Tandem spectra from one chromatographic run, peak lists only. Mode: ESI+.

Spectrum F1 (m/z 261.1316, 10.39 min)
148.0761[14]
152.1368[11]
181.0736[12]
202.8654[14]
203.1225[13]
261.1293[100]

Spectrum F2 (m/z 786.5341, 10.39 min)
123.0661[8]
123.0924[18]
124.0876[100]
125.0818[28]
127.1213[12]
167.9817[5]
244.1887[5]
383.1030[5]
439.1984[6]
495.2657[30]
496.2698[15]
551.3242[23]
552.3341[11]
553.4017[5]
607.3997[13]
663.4566[21]
664.4491[11]
718.5874[7]
721.6237[5]
769.5877[5]
784.1383[6]
786.5438[7]

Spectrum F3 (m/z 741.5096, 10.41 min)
120.9702[10]
135.1160[12]
167.1399[12]
195.0025[17]
262.0648[13]
271.0173[8]
294.1943[8]
325.3486[11]
377.3759[9]
417.2748[9]
429.3695[10]
455.3261[11]
497.2688[8]
519.2949[8]
562.1000[9]
599.4929[44]
599.5745[10]
600.5078[15]
609.3997[9]
644.5251[8]
686.4519[10]
741.5053[100]

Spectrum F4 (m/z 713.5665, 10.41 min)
123.1149[16]
297.1672[17]
365.2630[19]
384.1449[15]
433.3188[20]
437.2157[30]
441.2234[21]
495.2638[24]
495.2969[18]
496.2641[46]
497.2656[49]
511.1534[15]
552.3240[39]
553.3362[25]
554.3281[19]
608.4457[19]
609.3983[40]
653.5640[22]
664.4642[29]
665.4509[44]
711.5327[20]
713.5661[100]

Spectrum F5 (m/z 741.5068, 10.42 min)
123.1204[7]
137.1257[10]
139.0777[7]
195.0051[20]
269.2202[7]
277.1807[7]
299.2572[7]
460.2958[6]
576.3569[7]
599.5152[20]
600.5012[16]
603.4789[8]
607.4106[8]
633.4274[7]
685.4276[20]
728.9799[7]
737.5503[7]
739.3365[9]
739.4827[10]
739.5660[7]
739.6562[7]
741.5107[100]

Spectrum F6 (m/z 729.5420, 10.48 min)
198.0505[4]
205.0367[4]
268.1198[5]
309.2223[4]
337.1398[4]
433.3036[32]
434.3201[7]
434.3539[5]
471.1791[4]
568.8616[5]
587.4062[4]
629.4675[4]
662.5623[5]
664.5718[4]
665.4595[4]
685.4319[91]
686.4401[100]
687.4437[18]
692.3234[4]
727.4980[4]
727.5893[4]
729.5345[20]

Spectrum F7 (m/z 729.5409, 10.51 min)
203.1772[5]
205.1962[6]
207.1730[5]
319.2193[8]
340.2030[11]
433.3091[26]
434.2645[5]
434.3061[6]
481.9904[5]
545.4198[6]
685.3431[5]
685.4337[100]
686.4318[68]
687.4359[18]
689.4468[5]
701.1140[7]
704.4756[6]
712.5391[6]
726.1652[6]
727.4127[5]
727.4827[11]
727.9661[7]

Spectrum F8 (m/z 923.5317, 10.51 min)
107.0498[24]
257.0896[18]
288.8726[18]
385.3377[19]
422.1305[17]
569.2214[100]
570.2165[43]
573.1774[20]
591.4157[18]
610.1736[20]
644.2130[20]
645.2288[55]
646.2470[27]
647.1434[18]
783.2878[15]
861.5170[15]
886.5571[16]
919.6677[17]
920.5817[27]
920.6410[23]
921.6069[21]
923.5316[64]

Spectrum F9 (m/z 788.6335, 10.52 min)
119.9520[16]
124.0860[25]
125.0859[18]
137.0788[12]
161.1339[12]
177.9916[14]
179.0630[12]
184.0635[14]
195.0025[13]
277.2394[12]
457.2589[14]
485.3802[12]
651.6020[16]
653.5032[13]
655.5258[12]
719.6560[13]
720.6454[100]
721.6435[70]
722.6580[19]
728.5095[12]
739.5572[13]
786.0287[14]

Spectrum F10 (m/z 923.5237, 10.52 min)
158.9652[10]
177.0149[15]
189.0922[13]
262.0644[12]
265.1204[10]
267.1195[11]
321.1230[10]
438.3475[11]
454.1487[12]
569.2138[100]
570.2188[26]
574.2195[12]
575.2328[14]
585.2258[12]
613.1885[12]
614.2400[9]
645.2322[37]
646.2350[26]
833.3329[10]
920.6810[18]
921.6376[9]
923.5251[24]

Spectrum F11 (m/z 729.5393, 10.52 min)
161.1055[7]
175.1457[7]
194.9989[18]
195.0421[8]
255.0622[7]
275.1962[8]
339.9513[6]
381.3474[7]
382.2450[7]
413.4040[6]
433.3041[13]
434.3142[9]
477.1935[7]
611.4312[8]
663.5769[10]
685.3687[7]
685.4327[100]
686.4390[82]
687.4376[23]
727.4592[7]
727.4897[11]
727.5610[12]

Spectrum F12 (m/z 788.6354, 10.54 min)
124.0839[23]
125.0822[18]
167.9510[10]
180.9983[14]
213.0801[10]
267.1438[10]
335.1613[10]
415.2217[10]
454.3723[10]
467.0221[12]
479.2190[10]
576.5110[10]
650.5735[16]
720.6412[100]
721.6520[59]
751.0266[10]
785.4969[13]
785.5787[9]
785.9885[10]
786.4689[13]
786.5150[11]
786.5733[11]

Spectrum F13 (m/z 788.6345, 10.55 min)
124.0895[21]
125.0741[10]
147.0436[9]
156.9486[8]
267.0056[8]
267.1130[8]
313.1713[9]
330.2349[7]
355.0621[14]
414.3130[8]
477.1840[9]
546.3453[10]
615.3917[8]
651.5833[9]
720.6474[100]
721.6444[35]
722.6315[8]
723.6447[7]
725.5233[8]
785.4893[9]
786.0181[12]
786.5366[11]

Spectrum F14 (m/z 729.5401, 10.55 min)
195.0007[9]
195.0648[11]
284.8074[10]
293.1084[10]
315.0046[9]
433.3082[53]
434.3047[12]
437.1829[13]
537.4937[9]
589.5029[12]
590.5295[13]
627.9994[12]
685.4355[100]
686.4390[94]
687.4434[56]
687.4923[10]
688.4486[23]
711.4476[11]
727.0927[12]
727.4955[23]
727.5469[15]
729.5471[37]

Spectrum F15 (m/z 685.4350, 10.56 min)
145.0156[6]
155.1426[4]
189.0050[3]
219.2063[6]
245.1235[4]
252.2658[3]
291.0457[4]
302.2145[5]
359.1724[4]
386.3491[3]
427.3623[4]
480.9369[3]
514.1508[3]
551.2271[3]
568.3722[3]
615.4988[32]
616.5034[3]
616.5377[4]
617.5114[5]
626.4014[3]
683.4553[4]
685.4321[100]

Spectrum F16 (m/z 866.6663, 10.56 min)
120.9682[9]
173.0770[8]
233.1916[12]
266.0550[7]
293.1664[9]
306.8932[7]
357.1386[7]
366.2167[7]
459.2169[7]
495.0568[7]
565.0059[8]
592.2100[9]
592.2511[6]
593.2704[27]
685.3635[9]
695.4600[6]
705.6213[9]
799.4655[7]
835.5413[7]
857.1009[6]
864.5602[7]
866.6594[100]

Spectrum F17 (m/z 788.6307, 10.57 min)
117.9595[14]
123.0446[10]
124.0850[13]
184.0726[27]
220.9798[12]
247.0515[10]
357.0675[11]
357.2609[10]
361.2900[16]
479.2354[13]
699.6905[10]
709.7158[12]
718.5847[10]
720.6506[100]
721.5767[16]
721.6553[57]
722.5673[12]
722.6630[14]
740.4063[10]
756.5009[11]
785.4822[19]
786.4585[12]

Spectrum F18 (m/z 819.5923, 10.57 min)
117.9606[13]
124.0845[10]
156.9829[9]
164.9181[8]
430.3398[14]
433.1661[7]
476.3132[9]
493.1196[11]
521.2853[9]
549.3317[7]
560.5234[8]
662.5281[8]
670.3820[9]
708.4635[9]
750.2639[8]
782.3519[9]
803.4883[7]
803.5557[8]
816.0522[8]
817.0599[7]
817.5806[26]
819.5956[100]

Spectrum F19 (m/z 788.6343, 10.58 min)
120.9893[16]
167.0545[15]
184.0812[12]
510.3568[10]
520.4069[11]
569.4095[11]
607.5949[14]
620.5737[11]
651.5728[13]
663.4530[12]
720.6451[100]
721.6489[26]
721.6840[21]
722.6128[14]
722.6445[14]
722.6920[11]
734.6342[14]
741.5845[11]
743.6387[12]
786.5773[15]
787.0109[19]
787.1163[11]

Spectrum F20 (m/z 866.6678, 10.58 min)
158.9692[8]
280.2362[6]
307.1830[10]
379.2231[5]
389.2079[8]
468.2806[8]
533.2485[11]
565.3383[12]
574.4629[6]
577.0189[7]
592.2711[9]
592.8792[7]
593.2760[33]
594.5045[7]
609.0934[6]
686.4083[7]
694.5854[13]
730.5377[6]
795.3134[7]
863.5836[6]
863.7106[6]
866.6671[100]

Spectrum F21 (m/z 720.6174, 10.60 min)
107.9673[9]
139.0931[8]
191.0056[9]
259.1297[7]
365.0103[7]
375.2235[10]
437.2170[10]
461.1918[11]
495.2767[7]
525.6999[11]
532.4569[9]
536.3391[7]
563.4454[17]
607.4005[9]
621.4093[13]
650.5732[12]
686.5934[9]
717.4568[13]
717.5054[9]
717.5741[10]
718.5944[36]
720.6103[100]

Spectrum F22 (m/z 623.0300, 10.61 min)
223.0200[11]
226.9121[8]
243.9554[8]
245.9313[10]
306.9553[8]
331.9448[23]
351.9568[15]
351.9793[13]
393.9639[16]
413.9689[17]
415.9508[8]
415.9824[10]
455.9856[17]
475.9889[22]
477.9909[18]
494.0021[8]
539.9980[100]
540.9951[14]
558.0212[27]
560.0125[9]
621.5015[9]
623.0318[77]

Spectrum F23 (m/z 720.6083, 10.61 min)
163.1563[9]
193.1669[12]
194.9985[15]
293.2028[12]
301.1717[11]
355.2441[10]
450.3283[8]
461.1964[18]
462.1758[8]
523.4832[8]
551.3298[9]
560.2568[9]
599.5277[8]
608.3901[9]
650.5285[9]
684.9815[7]
702.6216[7]
717.4510[33]
717.5901[22]
718.4575[12]
718.5986[61]
720.6044[100]

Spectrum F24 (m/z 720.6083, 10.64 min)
99.1179[25]
308.2253[28]
337.1053[20]
361.1877[22]
364.2523[22]
364.3549[18]
386.9771[29]
423.3567[22]
438.2095[20]
480.3352[30]
495.2752[22]
553.0361[20]
588.5346[21]
597.5005[19]
621.5001[25]
679.8896[23]
702.4796[19]
717.4442[47]
717.5916[43]
718.3765[19]
718.4468[37]
718.5900[100]

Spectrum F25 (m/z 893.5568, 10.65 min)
161.9520[3]
212.9705[4]
226.9507[4]
404.0088[3]
427.3985[3]
539.2418[100]
539.4534[4]
540.2437[31]
541.2391[10]
542.2395[4]
551.2313[3]
570.2617[3]
583.2296[6]
614.2437[6]
615.1934[5]
615.2532[22]
616.2535[14]
637.2687[3]
889.6829[3]
891.1013[3]
891.6269[7]
893.5464[13]

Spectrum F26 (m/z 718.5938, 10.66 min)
109.0975[5]
204.9925[3]
213.0340[5]
315.2274[3]
319.2198[3]
336.2468[3]
337.2753[3]
404.3253[3]
422.3292[4]
438.1927[3]
441.0754[3]
450.3317[3]
461.2036[5]
562.4522[4]
586.0355[4]
650.5500[3]
652.5076[4]
659.5101[3]
701.5892[3]
716.5408[6]
716.6147[3]
718.5895[100]

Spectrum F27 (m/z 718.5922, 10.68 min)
117.9622[2]
124.9390[1]
130.0743[1]
297.1642[1]
352.2377[2]
363.2597[1]
404.3240[2]
437.2115[4]
439.0754[2]
461.2072[2]
539.1939[2]
554.9533[2]
561.0096[1]
562.4534[2]
591.2373[1]
591.2820[1]
621.5051[1]
637.0222[2]
657.9538[1]
699.3989[1]
716.5735[5]
718.5942[100]

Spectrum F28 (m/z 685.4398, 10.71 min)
167.9944[9]
179.1828[12]
254.1961[14]
260.0782[14]
279.1410[12]
283.2740[12]
325.2644[13]
331.0372[9]
350.2849[10]
358.3375[15]
465.2878[11]
505.3419[12]
547.0273[9]
563.5085[11]
564.4995[9]
615.4788[24]
616.4127[17]
617.5100[10]
622.9499[16]
642.4052[11]
647.0168[10]
685.4327[100]

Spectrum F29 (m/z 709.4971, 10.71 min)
95.0836[17]
179.1783[13]
212.0536[14]
238.0981[17]
238.9088[17]
259.1352[16]
291.0427[13]
303.1771[17]
319.0551[23]
326.3120[17]
353.1884[16]
439.3453[15]
495.2684[19]
496.2725[14]
597.4813[15]
607.3853[24]
641.5043[100]
676.5079[15]
705.7841[17]
705.8073[22]
706.6207[13]
706.8229[13]

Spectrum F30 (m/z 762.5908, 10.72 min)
147.1107[7]
156.9518[12]
164.0108[19]
263.1277[7]
336.2168[14]
351.2577[7]
391.2361[9]
429.2280[7]
493.4003[10]
494.3537[20]
539.3234[8]
551.4253[12]
606.3875[7]
606.4791[11]
631.5646[7]
650.4558[24]
690.6481[13]
691.6288[8]
704.6036[8]
719.4476[7]
760.6135[8]
762.5879[100]

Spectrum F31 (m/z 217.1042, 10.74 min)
128.9750[10]
158.0919[6]
175.1239[14]
189.1048[14]
201.1258[9]
202.1277[5]
217.1050[100]

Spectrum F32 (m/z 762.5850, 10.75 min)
120.9672[24]
206.0857[10]
261.1275[13]
306.1323[12]
307.1346[14]
316.1901[11]
334.1232[15]
336.2142[17]
380.2044[12]
464.2654[14]
494.3517[22]
520.3334[14]
538.3339[15]
548.4097[10]
599.5229[13]
606.4633[15]
621.4905[11]
650.4589[35]
651.4738[16]
691.6388[22]
760.6017[16]
762.5839[100]

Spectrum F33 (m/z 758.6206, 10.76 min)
164.0017[15]
175.1331[15]
184.0699[14]
187.1467[17]
248.0373[17]
271.2157[22]
301.2042[15]
306.1313[16]
390.1815[14]
418.2540[25]
494.4225[18]
495.2023[18]
579.5432[19]
606.4722[15]
634.2229[14]
690.6338[100]
691.6418[46]
693.5784[20]
693.6513[18]
734.0211[20]
756.4876[23]
757.0234[22]

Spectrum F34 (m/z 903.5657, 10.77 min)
147.0716[28]
326.9762[21]
331.2198[15]
393.2217[14]
520.2401[37]
520.2816[14]
575.2783[14]
591.2653[14]
606.2696[50]
607.3430[17]
622.2408[19]
623.1931[17]
624.2737[14]
632.8983[15]
652.9117[15]
765.2897[20]
825.5536[14]
854.5564[22]
885.5632[19]
886.5603[14]
901.5063[14]
903.5694[100]

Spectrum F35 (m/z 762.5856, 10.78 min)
95.0861[8]
164.0075[7]
288.1190[7]
306.1301[10]
362.1966[13]
390.1937[7]
408.2021[9]
492.3196[10]
494.3439[11]
495.3540[8]
538.3383[11]
599.4980[10]
604.4589[7]
606.4595[8]
607.4828[8]
650.4558[32]
651.4690[12]
661.4789[7]
690.6404[8]
760.5900[6]
760.6379[10]
762.5836[100]

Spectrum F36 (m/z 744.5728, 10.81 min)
95.0871[2]
145.1607[2]
159.1173[2]
176.9879[2]
195.0020[17]
247.0163[2]
333.2095[2]
360.2564[2]
360.3365[2]
408.3103[2]
503.1710[2]
551.5067[3]
590.4436[2]
633.4160[2]
676.4808[2]
676.5808[100]
676.8314[3]
677.5826[54]
678.5922[11]
698.5632[2]
699.5643[2]
726.4575[2]

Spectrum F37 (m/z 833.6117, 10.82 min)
167.0614[10]
182.9588[9]
198.9810[10]
227.0166[8]
239.0951[13]
267.0909[10]
281.0542[11]
285.0960[48]
286.1213[13]
299.0608[13]
355.0722[10]
356.0665[14]
357.0778[13]
359.0208[8]
676.5829[13]
693.6425[8]
698.5020[9]
721.4250[8]
797.6256[9]
831.6215[42]
832.0761[9]
833.6143[100]

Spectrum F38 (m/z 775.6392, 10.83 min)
115.9694[10]
164.0323[8]
226.0051[8]
235.1630[9]
264.0461[9]
312.0930[8]
367.2307[7]
392.3503[12]
422.3530[11]
450.3538[7]
488.4172[7]
491.2503[7]
502.3665[9]
504.2407[9]
575.4984[7]
642.5352[8]
705.5643[7]
706.6293[8]
726.5865[8]
737.7676[7]
773.6194[10]
775.6356[100]

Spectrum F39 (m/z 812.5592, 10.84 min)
149.0486[10]
177.0524[5]
187.0624[5]
192.0237[5]
231.0695[5]
243.2079[5]
255.0994[7]
313.1776[5]
333.2271[7]
406.1492[5]
409.1522[6]
430.4098[6]
575.5040[5]
676.5131[6]
676.5873[100]
676.7710[5]
677.5315[5]
677.5897[65]
678.5916[23]
809.4410[12]
810.4193[9]
810.4794[22]

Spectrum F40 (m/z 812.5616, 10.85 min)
153.1239[6]
267.0810[8]
301.2136[7]
307.1903[7]
320.1222[6]
384.1845[9]
423.1123[6]
431.3087[7]
503.3163[6]
606.9860[7]
621.3857[8]
647.5531[7]
671.9938[7]
676.5179[13]
676.5833[100]
677.5886[65]
678.5933[7]
695.4476[6]
747.6642[7]
748.4897[9]
809.4738[8]
810.5110[13]

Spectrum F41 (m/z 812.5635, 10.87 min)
214.0751[10]
236.0351[12]
238.9936[10]
330.1615[8]
361.2050[12]
450.9966[8]
521.3817[6]
632.5119[8]
676.5775[100]
677.5833[24]
678.5963[22]
741.0423[7]
742.5443[6]
744.6108[7]
745.5840[7]
748.5995[9]
757.5732[10]
808.6418[9]
809.4500[11]
809.6169[7]
810.4635[21]
812.5717[9]

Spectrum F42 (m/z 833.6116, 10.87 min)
132.9867[15]
150.1025[15]
221.0822[12]
249.0860[18]
265.0695[14]
267.0898[32]
269.9605[13]
285.0954[21]
355.0938[15]
427.4334[11]
575.4872[14]
631.4997[15]
663.6001[13]
671.0597[12]
684.4240[12]
719.4718[14]
720.4963[16]
739.4393[14]
774.6459[15]
816.8981[14]
831.6002[71]
833.6201[100]

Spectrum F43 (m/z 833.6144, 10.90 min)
179.0606[22]
186.9104[22]
206.0482[18]
210.9938[16]
221.0853[28]
249.0692[20]
249.0878[14]
256.0217[16]
267.0885[34]
285.0962[31]
292.0784[15]
292.1699[25]
356.0642[16]
377.2682[19]
477.1961[14]
534.1011[14]
549.3933[19]
620.4924[14]
764.6589[13]
773.5998[15]
775.4780[13]
831.6003[100]

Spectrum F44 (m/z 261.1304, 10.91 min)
146.0727[15]
156.0757[11]
173.9924[14]
179.1029[17]
196.2511[5]
202.1056[10]
220.8649[11]
230.8842[12]
232.1207[13]
243.2045[15]
261.1319[100]

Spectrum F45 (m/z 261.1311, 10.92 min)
162.1012[7]
185.0988[8]
217.1729[9]
228.1409[14]
261.1305[100]

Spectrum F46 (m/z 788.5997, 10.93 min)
132.9948[9]
176.0284[6]
184.0733[5]
318.2404[6]
325.2121[5]
418.2507[14]
419.2552[8]
483.1824[9]
680.4721[7]
718.5820[5]
720.5281[5]
720.6121[100]
720.8418[6]
721.6080[34]
722.5983[14]
722.6218[14]
727.3376[6]
739.4272[6]
742.4036[10]
743.4608[8]
767.6235[6]
786.2076[6]

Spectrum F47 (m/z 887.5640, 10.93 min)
105.0741[6]
106.9661[10]
246.0434[6]
263.1443[9]
322.1616[6]
373.2168[7]
542.2901[7]
592.2537[10]
593.2726[17]
594.2792[6]
633.3069[6]
675.4120[7]
705.4852[7]
720.6313[7]
798.5303[6]
827.5448[10]
828.5366[6]
846.0980[11]
855.5195[7]
869.0752[7]
885.5687[16]
887.5641[100]

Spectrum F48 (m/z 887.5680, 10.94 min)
154.0915[7]
210.0706[6]
258.0760[4]
512.1602[8]
570.4619[5]
575.2449[7]
575.3420[7]
576.2595[5]
592.2839[9]
593.2779[21]
719.6354[5]
720.6198[10]
721.5989[8]
729.0483[5]
752.9538[5]
821.4885[5]
828.5396[6]
830.5162[6]
840.9641[4]
884.4556[6]
885.5673[5]
887.5755[100]

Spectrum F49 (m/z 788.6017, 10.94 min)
211.1013[7]
217.1070[5]
233.0633[7]
237.9589[5]
297.0352[4]
358.7885[5]
379.2077[4]
412.2791[5]
418.2491[15]
454.9558[6]
488.0498[7]
584.4732[5]
660.9488[5]
664.5877[9]
666.5768[5]
720.5485[6]
720.6075[100]
720.8766[4]
721.6096[42]
722.6110[20]
740.4734[7]
784.3297[6]

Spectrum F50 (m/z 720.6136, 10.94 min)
194.9707[9]
195.0006[14]
216.9217[11]
458.4260[10]
461.1934[13]
463.2083[9]
560.4874[10]
560.5209[11]
580.7086[12]
583.4484[16]
584.2703[9]
592.5070[11]
664.5760[10]
684.4637[10]
702.5870[9]
715.9278[10]
716.6130[9]
717.4398[33]
717.5410[13]
718.4796[13]
718.5857[38]
720.6042[100]

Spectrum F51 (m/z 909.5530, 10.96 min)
149.0542[15]
222.9990[14]
287.1523[14]
299.0774[13]
341.0252[15]
356.0654[11]
429.0847[17]
449.0092[11]
475.0067[15]
482.2699[10]
496.4482[12]
539.2294[11]
540.2298[10]
579.2077[11]
587.2288[11]
650.0025[12]
664.3166[14]
777.1109[14]
865.5193[12]
889.5563[11]
907.6383[11]
909.5490[100]

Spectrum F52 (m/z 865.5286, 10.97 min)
252.8572[13]
292.1439[13]
352.1569[20]
357.1629[16]
448.2442[12]
538.3042[17]
547.1917[13]
575.4982[16]
587.2194[100]
588.2261[29]
589.2264[12]
597.4916[13]
605.2086[15]
609.9733[14]
615.9853[15]
693.2047[20]
795.5932[13]
821.5493[14]
861.6074[15]
863.4615[12]
863.6677[14]
865.5204[14]

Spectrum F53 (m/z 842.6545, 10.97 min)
193.0024[11]
279.0819[17]
370.9301[13]
379.2654[14]
503.2385[45]
565.2347[25]
565.2595[27]
566.2540[29]
572.8804[11]
612.3898[9]
669.3278[9]
710.9739[13]
720.6045[15]
729.4987[11]
730.5132[17]
730.6866[12]
803.0367[16]
822.2271[10]
839.5640[11]
840.5465[15]
840.6253[40]
842.6544[100]

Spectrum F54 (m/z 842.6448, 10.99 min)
158.9648[11]
190.9672[11]
264.0449[9]
364.1422[10]
404.2371[9]
409.2194[9]
414.9773[9]
475.2579[14]
503.2423[34]
511.1449[10]
563.3734[13]
565.1763[8]
565.2420[39]
566.2462[20]
677.5646[10]
730.5062[9]
776.6516[9]
801.6765[11]
839.6053[20]
840.4589[12]
840.6180[18]
842.6527[100]

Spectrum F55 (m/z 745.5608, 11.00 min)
142.9489[5]
176.9931[5]
195.0022[37]
281.1553[5]
315.1954[5]
319.2240[5]
391.1785[5]
521.3077[6]
522.3126[6]
530.4408[5]
551.5022[7]
565.8709[6]
633.4334[35]
634.4277[6]
634.4599[6]
635.4397[7]
636.4290[5]
676.5870[12]
677.5917[6]
743.5258[5]
743.5800[9]
745.5606[100]

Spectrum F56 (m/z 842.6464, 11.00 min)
214.9921[9]
218.1169[8]
236.9809[9]
356.1819[6]
418.1954[10]
484.2877[7]
503.2609[14]
504.2557[6]
521.2509[6]
565.2491[32]
566.2562[10]
662.6354[12]
676.5649[6]
686.6098[8]
704.5901[7]
711.2750[7]
715.5919[7]
730.5179[14]
772.5432[8]
772.5937[9]
840.6647[9]
842.6509[100]

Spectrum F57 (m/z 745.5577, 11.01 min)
95.0839[3]
107.0818[4]
107.9660[3]
121.9557[3]
123.1126[3]
195.0060[24]
214.0249[3]
365.1745[2]
503.2714[3]
521.3013[11]
522.3198[10]
551.4969[7]
633.4408[28]
634.4342[11]
635.4568[6]
641.9836[3]
676.5821[3]
685.4312[3]
743.4613[3]
743.5224[5]
743.5944[4]
745.5610[100]

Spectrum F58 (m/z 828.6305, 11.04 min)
135.1111[7]
149.0576[9]
166.9038[11]
208.1155[7]
208.1434[12]
222.1622[10]
262.2538[12]
266.1420[9]
268.1789[10]
273.1273[8]
349.2353[8]
378.2802[8]
379.2616[8]
391.2817[48]
392.2843[12]
575.4357[15]
616.6230[7]
646.6283[8]
664.3682[7]
716.5416[10]
824.4992[8]
828.6271[100]

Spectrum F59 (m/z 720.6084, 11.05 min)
197.0009[6]
219.0094[6]
299.2599[7]
325.0563[6]
349.2372[9]
367.2184[6]
392.9209[7]
404.2523[6]
461.2027[18]
463.2318[7]
551.0293[6]
595.0040[8]
603.5347[6]
607.3752[6]
622.4794[5]
683.5603[6]
717.4490[12]
717.5755[19]
717.6419[8]
718.4441[33]
718.5943[15]
720.6088[100]

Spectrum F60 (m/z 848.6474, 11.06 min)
197.0468[21]
198.9703[20]
207.0330[21]
225.1195[19]
240.0939[24]
241.1963[22]
278.1380[16]
285.8430[21]
323.1505[21]
472.3098[20]
687.3964[21]
708.1384[20]
709.6475[18]
713.5524[19]
717.5336[18]
734.5457[19]
787.6267[23]
844.0361[17]
844.6633[22]
845.6613[17]
846.6238[96]
848.6443[100]

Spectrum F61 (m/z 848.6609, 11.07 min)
138.0824[16]
226.8548[21]
397.3379[13]
446.9494[11]
465.9937[18]
492.3210[18]
493.0078[15]
507.2451[12]
551.1595[14]
559.3548[15]
566.1885[14]
604.4426[16]
643.5432[13]
709.6156[23]
711.9999[11]
715.5739[13]
734.5320[21]
736.4719[12]
778.6564[13]
808.5319[13]
846.6528[57]
848.6555[100]

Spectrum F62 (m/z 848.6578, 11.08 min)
153.0554[9]
158.9677[9]
173.0714[11]
177.1209[7]
253.1584[8]
266.9225[8]
324.2280[9]
423.1416[7]
426.2698[10]
521.3150[9]
563.3711[12]
565.2402[7]
571.2410[8]
654.8845[8]
722.9592[7]
781.5381[8]
844.6522[8]
845.1593[10]
845.6022[12]
846.4998[9]
846.6399[51]
848.6620[100]

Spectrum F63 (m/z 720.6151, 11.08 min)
107.0824[10]
115.9622[13]
222.0129[11]
227.9612[9]
344.1476[16]
353.2850[13]
365.2372[14]
408.1256[13]
437.1953[11]
439.1853[10]
461.2109[9]
486.3853[12]
497.0066[13]
569.6081[10]
601.3867[12]
710.1392[13]
717.4473[29]
717.5770[26]
718.4568[20]
718.4982[17]
718.5898[20]
720.6093[100]

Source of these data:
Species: Trachymyrmex septentrionalis fungus garden (with Leucoagaricus fungus)
Acquired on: maXis
Latitude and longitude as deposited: 34.58 N, 78.45 W
Extract: dichloromethane-methanol 2:1
Health: healthy
Material: fungus garden
Setting: North Carolina (colony collection site)
Method: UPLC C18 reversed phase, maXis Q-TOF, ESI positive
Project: Fungus-growing T. septentrionalis Gardens Extracts LC-MS/MS
